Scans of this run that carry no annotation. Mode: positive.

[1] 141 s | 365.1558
strong (>30%): 365.1574
medium (5-30%): 167.0729
weak (<5%): 101.0588 139.1073 168.0353 178.1264 189.0471 196.0588 201.1263 267.1655 286.1111 297.1023 301.1109 305.2422 341.9501 347.2417 348.9330 349.0889

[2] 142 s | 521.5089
strong (>30%): 149.0729 151.0380 164.8092 225.0211 229.9140 247.0719 256.8755 310.1148 376.0650 453.9421 498.4919 507.4820
medium (5-30%): 207.9779 211.0740 218.0476 309.1109 401.1374 482.0986

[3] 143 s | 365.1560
strong (>30%): 365.1560
medium (5-30%): 147.1255 167.0678 169.0443 179.0482 182.0813 207.2046 223.0930 237.1253 251.0499 251.1853 260.9795 261.1272 282.9859 302.9004 302.9731 322.9737 343.7426

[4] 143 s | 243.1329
strong (>30%): 97.9910 99.0406 120.0838 128.9756 143.0122 143.1168 159.9635 162.0115 164.0191 172.0140 174.9122 197.1322 201.1771 206.0331 213.1121 218.9555 225.1523 228.1570

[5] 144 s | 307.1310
strong (>30%): 162.0215 163.0200 179.0462 307.1277
medium (5-30%): 116.0191 129.0934 145.0136 166.0441 175.1252 180.0524 183.0818 184.1134 233.1685 235.0695 244.0937 245.0419 259.1649 289.2128

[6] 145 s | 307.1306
strong (>30%): 162.0216 169.0425 179.0487 307.1320
medium (5-30%): 95.0886 111.0817 142.0226 149.0923 151.0355 163.0125 180.0444 193.1084 238.0844 239.0853 263.2451 270.0781 290.1230 305.1568

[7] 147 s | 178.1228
strong (>30%): 97.9949 150.0186 162.0090 167.0627 178.1229
medium (5-30%): 104.0077 129.0638 140.9067 141.1144 162.0875

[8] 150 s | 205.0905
strong (>30%): 183.0806 205.0907
medium (5-30%): 117.1095 120.0969 123.0934 126.0397 146.0545 148.0553 160.9986 161.0658 169.0910 170.0954 184.0759 187.0293 189.0008 189.0412
weak (<5%): 116.0770 163.0253

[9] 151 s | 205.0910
strong (>30%): 205.0916
medium (5-30%): 100.9929 118.0730 148.0504 151.0819 152.0560 161.0629 162.9973 163.0252 169.0909 183.0807 184.0785 187.0941 195.0441
weak (<5%): 157.9809 177.1911 185.0723

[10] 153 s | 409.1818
strong (>30%): 124.0369 137.1309 150.1306 157.1002 191.1796 229.2002 234.0924 244.1125 247.1283 249.1449 257.1210 271.2818 291.0754 329.9200 369.1163 405.2849 407.1840 409.1773

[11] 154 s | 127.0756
strong (>30%): 85.0651 109.0664 127.0781
medium (5-30%): 82.0649 84.9586 86.0689 111.9656

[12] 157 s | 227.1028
strong (>30%): 227.1051
medium (5-30%): 85.0649 123.0757 125.0885 161.0652 181.9594 183.0782 189.0408 205.0894 207.0572 207.0874 209.1407
weak (<5%): 84.0777 99.9707 177.0430 183.0093 186.9566 208.0984

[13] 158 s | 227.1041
strong (>30%): 227.1037
medium (5-30%): 89.0787 92.0582 145.0400 161.0648 162.0646 163.1115 174.0720 183.0710 189.0471 205.0071 205.0905 206.0959 207.0530
weak (<5%): 153.0528 167.0498 191.1053 223.2236

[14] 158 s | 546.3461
strong (>30%): 133.0874 415.2512
medium (5-30%): 89.0595 131.0473 132.1077 178.1158 221.1317 291.8694 296.1505 311.1834 321.9207 327.1383 327.1958 344.9563 354.9706 403.0786 526.9808 527.0392

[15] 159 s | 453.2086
strong (>30%): 453.2076
medium (5-30%): 115.9785 116.0599 173.1527 178.9739 184.0732 191.0780 250.9083 252.1252 327.1241 332.0538 351.0417 352.1451 393.0055 427.1258 432.0494 436.1704 451.2189

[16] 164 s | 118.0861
strong (>30%): 118.0855
medium (5-30%): 76.8924

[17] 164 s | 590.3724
strong (>30%): 133.0838 133.1102 159.0919 288.0039 459.2823 460.2857 461.2890 590.3679
medium (5-30%): 132.1099 134.0891 181.0514 182.0531 205.0783 221.1317 271.1147 309.1947 418.1675 461.8795

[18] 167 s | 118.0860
strong (>30%): 118.0862
medium (5-30%): 91.0559

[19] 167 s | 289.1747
strong (>30%): 95.0907 116.0685 123.1155 125.0956 125.1153 130.0471 131.0543 139.0370 147.0788 159.9988 160.0918 160.1372 163.0405 168.0200 198.1129 237.1508 245.1574 271.0593

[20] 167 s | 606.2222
strong (>30%): 540.0893 606.2238
medium (5-30%): 132.1003 225.9945 229.1402 293.1514 304.0989 319.9303 369.3571 371.0438 371.1166 394.1453 424.0052 435.1250 505.8984 519.1516 565.0264 602.9478

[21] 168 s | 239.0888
strong (>30%): 239.0908
medium (5-30%): 87.0436 133.0806 161.0970 174.0722 175.0755 182.0909 189.0883 193.9355 194.0794 201.0589 221.0758
weak (<5%): 178.9713 182.0266 203.8137 220.8601 223.1288

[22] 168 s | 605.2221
strong (>30%): 605.2209
medium (5-30%): 126.0264 132.1006 251.1131 265.0612 318.1728 321.9567 346.1428 365.1439 369.1662 371.1205 374.0751 387.0971 395.0141 450.9827 462.2091 575.1790 585.0082

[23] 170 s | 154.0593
strong (>30%): 127.0363 127.0742 154.0577
medium (5-30%): 81.0685 82.0469 101.0389 109.0733 113.0726 131.9752 139.0253 141.0483 149.0365 151.0331

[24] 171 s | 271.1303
strong (>30%): 249.1174 271.1316
medium (5-30%): 85.0759 97.0723 109.0650 144.0769 145.0152 188.0978 207.0531 211.0395 213.1182 218.1035 233.0662 235.1491 237.1101 241.0444 251.0847 263.1389

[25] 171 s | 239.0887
strong (>30%): 89.0619 239.0870
medium (5-30%): 109.9616 110.8954 110.9247 111.0294 111.1069 120.0795 121.0880 130.0526 166.0878 187.1116 192.1027 195.1187 211.1521 221.9514 223.1198

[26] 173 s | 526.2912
strong (>30%): 526.2942
medium (5-30%): 146.0569 209.0804 262.1080 279.1294 280.1356 281.1399 287.1209 343.1056 347.1197 391.3324 415.0315 419.2295 429.3266 438.2196 506.3052 511.7904 524.2349

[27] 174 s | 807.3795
strong (>30%): 269.1161 551.2379
medium (5-30%): 251.1065 257.1427 279.1349 287.1255 298.1894 313.0271 319.1336 381.1415 397.1698 423.1644 423.6856 463.2504 507.2492 547.0825 547.3182 552.2433

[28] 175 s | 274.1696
strong (>30%): 89.0593 111.0805 133.0847 177.1143
medium (5-30%): 90.0618 91.0786 102.0666 107.0523 139.0112 142.0913 146.0923 155.0992 160.0263 168.1023 202.1001 216.0620 230.1371 239.1284

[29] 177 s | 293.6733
strong (>30%): 89.0581 97.0683 132.1008 133.0885 137.0633 139.0487 142.0202 154.0406 159.0697 166.0903 174.1087 183.0765 188.1081 207.0559 231.0457 232.1330 254.1429 285.1555

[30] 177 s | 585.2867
strong (>30%): 127.0863 149.0632 171.0663 204.0576 279.1368 281.1331 309.1634 323.1417 325.1700 326.1707 415.1042 452.0932 583.3008 583.3144 585.2935
medium (5-30%): 399.0936 522.1993 570.3237

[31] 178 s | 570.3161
strong (>30%): 570.3194
medium (5-30%): 156.0654 167.0678 181.0916 218.9262 226.8857 239.0977 258.1388 267.1265 279.1302 303.0735 343.2232 353.0146 363.1937 395.1165 401.1613 478.2132 531.5010

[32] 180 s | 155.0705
strong (>30%): 85.0656 93.0661 127.0746 130.9928 133.9753
medium (5-30%): 109.0671 137.0634

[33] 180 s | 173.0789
strong (>30%): 115.9571 126.0040 127.0801 137.0680 149.9455 150.0137 151.0185 155.0708 173.0775
medium (5-30%): 85.0649 85.9970 109.0609 116.0620 156.0729

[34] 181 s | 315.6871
strong (>30%): 89.0611 133.0848 144.0742 166.0920 188.1027 189.0499 221.1392 232.1240 307.1760
medium (5-30%): 114.1086 173.0785 189.0964 210.1139 240.1176 244.1529 263.1452 291.9612 308.1785

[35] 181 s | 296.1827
strong (>30%): 89.0589 133.0861 146.0939 177.1121
medium (5-30%): 102.0679 113.0683 124.0745 131.0691 134.0914 155.1025 164.0981 199.1247 212.1295 221.1554 257.0222 265.1645 279.1335 280.1840

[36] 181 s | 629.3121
strong (>30%): 629.3121
medium (5-30%): 133.0461 199.1746 229.0046 233.1080 244.1218 249.0601 280.1008 296.0685 310.9766 341.1162 344.1519 363.1786 382.1184 392.0522 423.0926 614.3377 626.2813

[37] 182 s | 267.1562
strong (>30%): 267.1589
medium (5-30%): 123.0427 131.0701 175.1069 185.1292 207.1017 209.0372 216.0766 218.0682 238.9841 245.0048 249.1460 251.1854
weak (<5%): 101.1028 188.9161 205.1240 232.1621 239.1562

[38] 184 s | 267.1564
strong (>30%): 267.1560
medium (5-30%): 87.0436 109.1003 111.0797 115.0896 151.0429 154.9994 162.0343 173.1030 189.1292 191.1164 210.1164 213.1122 239.1439 249.1368 250.1657 257.0796
weak (<5%): 264.9704

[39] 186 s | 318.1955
strong (>30%): 89.0580 133.0880 155.1094 162.0201 177.1121
medium (5-30%): 121.1033 124.0790 132.1100 165.0493 202.1087 221.0668 258.9763 263.1163 265.1354 299.2891 301.1663 316.1688 316.2854

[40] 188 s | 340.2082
strong (>30%): 89.0599 133.0839 177.1110 221.1374
medium (5-30%): 90.0627 102.0645 111.0776 124.0790 146.0930 155.1011 168.1107 168.1181 178.1159 184.0759 199.1263 251.0406 281.1399 298.0146

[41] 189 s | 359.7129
strong (>30%): 89.0604 133.0857 134.0914 166.0883 177.1133 188.1021 221.1357 232.1310 254.1493 341.2115 351.1962
medium (5-30%): 102.0705 154.0974 175.0951 245.1915 342.2223 349.2222 356.9397

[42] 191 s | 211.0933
strong (>30%): 211.0962
medium (5-30%): 86.1003 130.0457 155.1108 167.1064 168.9410 175.1464 190.0132 195.1219 209.0372
weak (<5%): 152.9570 165.0901

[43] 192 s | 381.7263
strong (>30%): 89.0596 124.0803 133.0875 144.0766 166.0888 177.1113 188.1042 210.1158 221.1370 231.1213 248.1402 249.1407 331.2103 362.2147 362.2511 362.7264 363.2259 373.2132

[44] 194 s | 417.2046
strong (>30%): 205.0877 303.0993 417.2064
medium (5-30%): 173.0577 189.0335 200.0943 202.1143 214.0593 217.0800 242.0484 260.0651 288.1255 304.1057 315.1445 371.1393 383.0944 384.7069 415.2906

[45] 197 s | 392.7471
strong (>30%): 89.0595 131.0702 133.0863 384.2316
medium (5-30%): 102.0666 115.1089 151.0063 151.1016 169.0703 187.0655 199.1178 230.1403 243.1663 265.1639 333.1633 373.1951 384.7267 390.2126

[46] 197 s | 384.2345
strong (>30%): 89.0594 116.1285 133.0846 143.1051 146.1002 147.1208 155.1015 177.1140 183.2085 199.1243 219.0734 221.0433 221.1393 229.0289 282.9327 367.2779 368.1966 384.2394

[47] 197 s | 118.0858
strong (>30%): 118.0864
medium (5-30%): 117.0697 117.0922
weak (<5%): 118.3605

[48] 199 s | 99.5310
strong (>30%): 97.0233

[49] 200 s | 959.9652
strong (>30%): 171.0403 265.2195 298.0110 309.2199 310.2182 311.2220 355.0755 477.2660 483.1380 511.1248 521.0643 522.7446 581.9489 720.1529 773.1373 827.9679 957.9769 959.9626

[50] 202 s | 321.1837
strong (>30%): 116.0192 162.0226 304.1585 321.1802
medium (5-30%): 112.1171 117.0363 130.0458 136.9052 144.0118 154.1246 163.0257 164.0180 173.0821 179.0510 222.0344 236.1225 286.1483 306.1603

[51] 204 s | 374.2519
strong (>30%): 127.1088 171.1371 199.1688 374.2545
medium (5-30%): 99.0795 109.1045 116.0192 123.0538 153.1268 181.1600 204.1799 214.8775 233.0776 237.0919 279.0308 297.1703 322.7205 326.9877

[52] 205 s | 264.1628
strong (>30%): 83.0873 101.0589 143.1455 177.0908 221.0462 228.0762 234.1199 247.1419 264.1590
medium (5-30%): 112.0414 132.1055 151.1407 154.0555 201.1293 205.0244 205.1326 244.9707 246.1669

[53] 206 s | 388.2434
strong (>30%): 111.0839 128.1013 129.0706 149.0293 167.0739 179.0544 204.1543 205.0585 223.0634 226.0811 228.9806 239.1326 272.1666 287.1209 291.8221 296.1678 347.1790 371.1548

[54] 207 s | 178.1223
strong (>30%): 178.1199
medium (5-30%): 119.0491 137.0215

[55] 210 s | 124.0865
strong (>30%): 124.0861
medium (5-30%): 88.0182 92.0469 107.0668

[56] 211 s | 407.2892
strong (>30%): 407.2889
medium (5-30%): 140.0656 172.1003 183.0794 191.1825 191.9309 203.0595 217.1974 235.1888 279.2071 309.1777 310.1852 321.2169 323.9072 340.0270 388.2126 398.2327 405.1906

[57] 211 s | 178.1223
strong (>30%): 83.0511 101.0569 116.9805 119.0534 120.0535 126.0152 131.0816 155.9762 158.9771 178.1187
medium (5-30%): 154.9253 172.9515

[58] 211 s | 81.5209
strong (>30%): 79.0215

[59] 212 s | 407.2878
strong (>30%): 407.2891
medium (5-30%): 120.0796 124.0458 128.1058 130.0844 147.1087 148.1158 159.0623 161.0642 166.0546 181.0810 217.1944 286.0744 305.1849 347.2569 348.9221 393.2161 405.1841

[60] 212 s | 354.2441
strong (>30%): 82.0451 104.1071 118.0666 130.1048 144.0960 175.1439 181.0917 184.0759 193.1207 194.0046 211.1291 223.1288 229.1011 269.1351 335.1765 339.7411 352.2364 352.2720

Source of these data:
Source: Homo sapiens
MS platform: maXis
Clinical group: healthy
Method: C18 positive ESI, maXis Q-TOF
Treatment: common beauty products applied
Time: week 4
Material: skin swab, Armpit
Data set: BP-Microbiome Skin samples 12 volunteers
